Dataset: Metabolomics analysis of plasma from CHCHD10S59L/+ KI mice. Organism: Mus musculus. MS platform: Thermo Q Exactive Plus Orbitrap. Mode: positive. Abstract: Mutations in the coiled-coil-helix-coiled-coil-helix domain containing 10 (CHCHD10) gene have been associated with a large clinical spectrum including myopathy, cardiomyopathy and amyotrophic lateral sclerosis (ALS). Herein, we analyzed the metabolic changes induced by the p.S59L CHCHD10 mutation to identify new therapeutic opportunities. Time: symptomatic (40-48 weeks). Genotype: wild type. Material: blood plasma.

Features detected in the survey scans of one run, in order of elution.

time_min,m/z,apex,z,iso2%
18.06,120.102,6.2e5,-,-
18.06,74.097,6.1e5,-,-
18.06,84.045,5.7e5,-,-
18.07,102.056,6.6e5,-,-
18.07,224.129,1.5e6,1,-
18.07,74.097,6.1e5,-,-
18.07,120.102,5.7e5,-,-
18.08,307.675,5.6e5,2,-
18.10,312.157,1.1e6,2,-
18.10,264.620,1.4e6,2,-
18.10,132.066,9.4e5,-,-
18.10,102.056,6.7e5,-,-
18.12,236.096,1.4e6,-,-
18.12,257.612,7.2e5,-,-
18.12,114.092,5.9e5,-,-
18.12,290.144,5.2e5,2,-
18.13,277.149,1.3e6,2,-
18.13,297.133,8.2e5,2,-
18.14,261.615,6.2e5,-,-
18.15,112.076,7.9e5,-,-
18.16,292.670,8.5e5,2,-
18.17,102.055,6.1e5,-,-
18.18,132.066,9.1e5,-,-
18.19,191.103,8.5e5,-,-
18.21,132.066,8.7e5,-,-
18.21,114.092,6.0e5,-,-
18.21,74.061,5.5e5,-,-
18.22,114.055,7.1e5,-,-
18.22,263.088,6.3e5,-,-
18.22,102.056,6.1e5,-,-
18.22,264.638,5.3e5,2,-
18.24,74.061,5.3e5,-,-
18.25,112.076,8.3e5,-,-
18.26,132.066,7.6e5,-,-
18.28,102.055,5.8e5,-,-
18.29,279.687,2.8e6,2,-
18.29,132.066,8.2e5,-,-
18.29,114.092,6.0e5,-,-
18.30,102.056,6.3e5,-,-
18.33,205.082,1.1e6,-,-
18.38,102.055,5.6e5,-,-
18.39,286.104,8.6e5,-,-
18.42,102.056,6.0e5,-,-
18.44,132.066,7.8e5,-,-
18.46,132.066,7.7e5,-,-
18.47,114.092,6.9e5,-,-
18.51,102.056,5.7e5,-,-
18.52,74.061,6.4e5,-,-
18.58,74.061,6.3e5,-,-
18.60,114.055,7.3e5,-,-
18.61,74.061,6.3e5,-,-
18.66,74.061,6.2e5,-,-
18.68,132.066,7.3e5,-,-
18.68,74.061,6.4e5,-,-
18.68,72.045,5.2e5,-,-
18.73,74.061,6.4e5,-,-
18.73,84.045,7.0e5,-,-
18.75,60.045,5.6e5,-,-
18.77,74.061,6.4e5,-,-
18.86,74.061,6.7e5,1,-
18.90,60.045,5.6e5,-,-
18.91,132.066,7.5e5,-,-
18.94,74.061,6.9e5,-,-
18.96,132.066,7.2e5,-,-
